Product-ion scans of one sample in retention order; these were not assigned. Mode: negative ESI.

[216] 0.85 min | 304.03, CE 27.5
#mass, Rel. Int.
110.00, 20.7
149.04, 4.3
178.10, 2.9
180.05, 2.7
206.15, 3.4
222.03, 5.9
224.04, 100.0
225.09, 5.3
260.04, 2.9

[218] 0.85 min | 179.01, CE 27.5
#mass, Rel. Int.
135.06, 1.5
136.04, 38.7
137.04, 2.0
142.92, 1.3
151.02, 1.3
160.92, 3.2
179.01, 100.0

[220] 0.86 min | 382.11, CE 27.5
#mass, Rel. Int.
114.99, 5.1
134.02, 13.2
205.98, 100.0
206.98, 7.6
232.02, 3.5
250.04, 31.3
251.06, 2.8
266.02, 14.9
267.09, 2.6
364.12, 6.3

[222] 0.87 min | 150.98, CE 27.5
#mass, Rel. Int.
107.98, 8.5
150.94, 100.0

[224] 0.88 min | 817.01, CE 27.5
#mass, Rel. Int.
323.13, 6.7
341.07, 14.6
425.01, 2.7
502.97, 34.5
545.21, 10.2
586.98, 13.4
604.21, 3.2
604.99, 18.0
664.96, 100.0

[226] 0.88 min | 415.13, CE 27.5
#mass, Rel. Int.
143.03, 18.4
160.95, 16.6
179.00, 100.0
221.07, 23.8
235.01, 10.9
253.03, 30.8
262.03, 34.0
263.10, 8.4
323.14, 6.0
340.96, 7.0

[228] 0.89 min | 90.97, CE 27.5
#mass, Rel. Int.
59.01, 7.5
71.00, 8.5
89.00, 2.8
90.91, 100.0

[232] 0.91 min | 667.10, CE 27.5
#mass, Rel. Int.
323.07, 14.6
340.90, 75.0
341.94, 38.2
383.09, 22.3
424.91, 17.9
485.13, 22.4
503.03, 100.0
504.01, 88.4
588.00, 22.7
605.93, 20.9

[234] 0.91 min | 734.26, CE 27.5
#mass, Rel. Int.
511.20, 6.7
716.32, 100.0
717.38, 28.0

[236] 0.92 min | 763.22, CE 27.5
#mass, Rel. Int.
340.97, 90.2
346.12, 98.6
383.22, 48.4
424.80, 26.5
442.90, 19.7
503.01, 86.3
545.20, 100.0
587.21, 54.2
665.28, 60.5
745.15, 57.3

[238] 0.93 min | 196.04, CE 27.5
#mass, Rel. Int.
71.98, 3.6
78.99, 26.4
108.92, 3.9
129.01, 9.2
133.97, 7.7
134.97, 41.1
152.03, 61.0
177.08, 7.2
178.97, 100.0
179.97, 3.9

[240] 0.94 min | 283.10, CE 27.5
#mass, Rel. Int.
150.92, 100.0
152.02, 3.6

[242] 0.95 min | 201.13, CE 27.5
#mass, Rel. Int.
155.98, 100.0
183.10, 3.0

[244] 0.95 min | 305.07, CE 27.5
#mass, Rel. Int.
110.94, 100.0

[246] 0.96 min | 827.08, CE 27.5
#mass, Rel. Int.
323.15, 75.6
341.01, 21.9
502.96, 58.7
545.21, 24.7
586.95, 37.4
604.89, 23.8
665.03, 100.0
707.30, 22.8
749.13, 37.6
767.11, 18.1

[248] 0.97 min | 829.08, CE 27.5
#mass, Rel. Int.
323.08, 32.4
503.02, 44.9
504.15, 13.5
545.16, 12.7
587.02, 23.1
604.96, 22.9
665.01, 100.0
666.13, 29.5
707.20, 11.6
749.16, 19.8

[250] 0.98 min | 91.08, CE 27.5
#mass, Rel. Int.
58.96, 7.4
70.86, 9.0
88.87, 4.0
90.95, 100.0

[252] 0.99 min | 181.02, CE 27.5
#mass, Rel. Int.
122.01, 6.1
137.03, 6.0
138.07, 74.7
139.02, 4.5
180.98, 100.0

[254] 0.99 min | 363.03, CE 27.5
#mass, Rel. Int.
181.14, 100.0

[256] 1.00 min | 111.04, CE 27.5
#mass, Rel. Int.
110.89, 100.0

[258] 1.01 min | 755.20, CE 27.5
#mass, Rel. Int.
272.97, 6.2
407.99, 100.0
409.12, 9.3
426.11, 6.3
488.01, 3.4
620.06, 2.4

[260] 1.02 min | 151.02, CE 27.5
#mass, Rel. Int.
50.14, 10.7
100.01, 11.8
136.12, 1.5
151.02, 100.0

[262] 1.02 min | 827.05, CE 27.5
#mass, Rel. Int.
323.15, 6.9
341.07, 10.7
383.15, 6.5
442.77, 9.7
503.08, 53.4
587.01, 16.0
665.03, 100.0
707.23, 11.7
748.97, 36.8
766.96, 20.7

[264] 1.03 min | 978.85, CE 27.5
#mass, Rel. Int.
323.11, 7.7
503.43, 2.2
604.76, 2.5
665.08, 25.9
707.42, 3.4
749.18, 5.2
767.00, 5.0
827.07, 100.0
827.99, 3.8
851.69, 2.8

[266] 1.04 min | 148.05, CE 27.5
#mass, Rel. Int.
99.93, 44.6
128.90, 7.2
147.98, 100.0

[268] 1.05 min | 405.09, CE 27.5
#mass, Rel. Int.
150.98, 100.0
272.67, 5.1
282.18, 2.7
282.96, 9.9

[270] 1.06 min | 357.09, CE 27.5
#mass, Rel. Int.
277.06, 100.0
278.08, 13.5

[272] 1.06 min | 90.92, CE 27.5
#mass, Rel. Int.
58.89, 7.4
70.99, 8.5
88.97, 4.8
90.90, 100.0

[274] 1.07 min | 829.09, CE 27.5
#mass, Rel. Int.
340.93, 16.0
503.02, 52.9
504.12, 17.0
545.18, 10.6
587.03, 16.4
605.04, 25.0
665.06, 100.0
666.04, 41.2
749.14, 15.0
767.06, 13.7

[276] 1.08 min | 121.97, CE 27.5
#mass, Rel. Int.
77.95, 10.5
121.95, 100.0

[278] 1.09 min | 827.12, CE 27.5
#mass, Rel. Int.
340.96, 17.6
443.00, 5.5
502.92, 58.4
545.16, 10.5
587.04, 13.7
604.85, 11.9
665.06, 100.0
707.28, 13.1
749.01, 31.0
766.94, 20.1

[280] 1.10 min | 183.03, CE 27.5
#mass, Rel. Int.
138.94, 2.2
164.92, 100.0

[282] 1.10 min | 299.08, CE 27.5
#mass, Rel. Int.
167.06, 100.0
167.99, 2.7

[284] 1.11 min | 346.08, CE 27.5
#mass, Rel. Int.
210.90, 100.0

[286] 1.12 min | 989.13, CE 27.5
#mass, Rel. Int.
323.06, 27.1
503.03, 8.3
587.00, 9.4
664.93, 42.8
707.24, 11.0
749.11, 16.5
766.82, 10.0
827.01, 100.0
911.20, 10.3
928.81, 5.3

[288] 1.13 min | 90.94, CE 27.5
#mass, Rel. Int.
59.05, 7.3
71.02, 9.6
88.93, 3.5
91.00, 100.0

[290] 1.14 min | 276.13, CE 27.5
#mass, Rel. Int.
101.03, 43.5
114.03, 31.1
143.05, 8.3
156.05, 5.9
160.45, 9.7
161.07, 100.0
185.43, 15.7
186.09, 98.9
216.07, 7.6
258.04, 19.3

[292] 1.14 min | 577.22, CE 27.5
#mass, Rel. Int.
179.09, 14.0
220.99, 7.9
340.81, 11.8
383.19, 100.0
384.05, 9.9
397.29, 39.6
415.20, 9.5
443.05, 7.2
486.26, 14.6
487.23, 12.8

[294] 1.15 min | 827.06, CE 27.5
#mass, Rel. Int.
383.25, 24.5
485.17, 45.1
503.17, 41.6
545.25, 34.9
586.95, 22.2
605.13, 27.0
665.04, 97.5
749.19, 100.0
767.05, 20.6
809.17, 30.4

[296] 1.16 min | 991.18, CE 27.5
#mass, Rel. Int.
485.13, 53.5
486.22, 49.9
606.13, 16.9
665.07, 27.3
666.08, 51.8
750.15, 24.4
827.28, 39.8
828.12, 100.0
911.61, 13.6
912.22, 30.0

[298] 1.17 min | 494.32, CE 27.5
#mass, Rel. Int.
160.97, 71.9
275.36, 10.6
276.20, 22.4
413.06, 21.5
434.15, 46.9
453.99, 7.2
455.15, 78.2
463.98, 100.0
476.24, 14.2
485.15, 76.9

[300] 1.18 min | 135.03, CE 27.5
#mass, Rel. Int.
90.95, 2.7
91.97, 5.3
134.90, 100.0

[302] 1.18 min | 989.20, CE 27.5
#mass, Rel. Int.
485.14, 32.3
502.92, 21.0
605.08, 22.4
665.15, 100.0
707.22, 11.0
749.14, 24.9
766.88, 15.0
827.05, 96.5
911.07, 33.1
929.01, 14.1

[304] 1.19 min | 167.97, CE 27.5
#mass, Rel. Int.
123.99, 100.0
147.94, 77.2
151.12, 2.0
168.09, 3.0

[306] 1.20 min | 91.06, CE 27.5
#mass, Rel. Int.
58.90, 7.3
70.96, 11.7
88.99, 4.6
90.94, 100.0

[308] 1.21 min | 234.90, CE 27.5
#mass, Rel. Int.
190.99, 100.0

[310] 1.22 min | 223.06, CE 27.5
#mass, Rel. Int.
205.06, 37.4
205.93, 100.0

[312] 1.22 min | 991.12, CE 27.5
#mass, Rel. Int.
485.24, 32.1
486.24, 24.1
606.07, 16.6
665.06, 41.7
666.14, 72.5
750.09, 28.1
827.05, 22.2
828.11, 100.0
912.22, 33.8
930.06, 15.8

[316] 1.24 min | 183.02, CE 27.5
#mass, Rel. Int.
138.99, 6.3
164.90, 100.0

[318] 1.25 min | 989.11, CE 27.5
#mass, Rel. Int.
383.22, 10.2
485.18, 74.8
605.01, 21.6
665.13, 79.2
707.38, 8.9
749.14, 26.1
827.16, 100.0
869.32, 8.8
911.07, 25.3
929.18, 9.3

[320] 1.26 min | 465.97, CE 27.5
#mass, Rel. Int.
162.04, 5.3
188.05, 6.3
205.08, 6.0
206.06, 26.0
222.97, 100.0

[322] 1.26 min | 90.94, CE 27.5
#mass, Rel. Int.
59.03, 5.9
70.91, 9.2
89.00, 3.7
90.93, 100.0

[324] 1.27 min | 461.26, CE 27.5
#mass, Rel. Int.
387.25, 14.7
388.29, 2.8
399.18, 3.5
413.14, 4.0
417.20, 100.0
418.31, 15.4
425.21, 3.4
431.14, 5.0

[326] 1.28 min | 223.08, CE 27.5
#mass, Rel. Int.
116.07, 2.8
204.94, 34.0
205.99, 100.0

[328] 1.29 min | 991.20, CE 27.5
#mass, Rel. Int.
503.05, 21.8
665.10, 75.0
666.09, 100.0
748.98, 21.2
750.08, 41.5
768.01, 21.9
827.30, 58.3
828.12, 88.5
912.20, 65.1
972.09, 26.0

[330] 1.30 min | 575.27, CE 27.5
#mass, Rel. Int.
334.86, 10.3
434.26, 15.4
494.24, 40.5
515.33, 15.6
516.02, 20.9
530.92, 11.1
536.25, 93.1
545.17, 100.0
552.27, 12.0
565.08, 71.3

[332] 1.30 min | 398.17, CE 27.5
#mass, Rel. Int.
175.00, 4.4
218.02, 100.0
219.11, 9.9

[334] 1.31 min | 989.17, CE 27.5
#mass, Rel. Int.
383.11, 10.9
503.07, 32.4
545.03, 34.4
604.88, 23.6
646.97, 13.0
665.05, 92.5
748.90, 31.6
767.03, 14.7
827.07, 100.0
911.11, 26.9

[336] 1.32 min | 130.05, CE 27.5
#mass, Rel. Int.
130.10, 100.0

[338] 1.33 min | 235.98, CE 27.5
#mass, Rel. Int.
191.96, 100.0

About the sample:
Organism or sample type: Rattus norvegicus
Acquired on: Thermo Q Exactive Orbitrap
Method: negative mode, reversed phase C18-PFP
Material: brain tissue
Sample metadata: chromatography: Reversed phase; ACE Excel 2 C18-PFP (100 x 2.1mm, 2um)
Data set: Cocaine administration and withdrawal
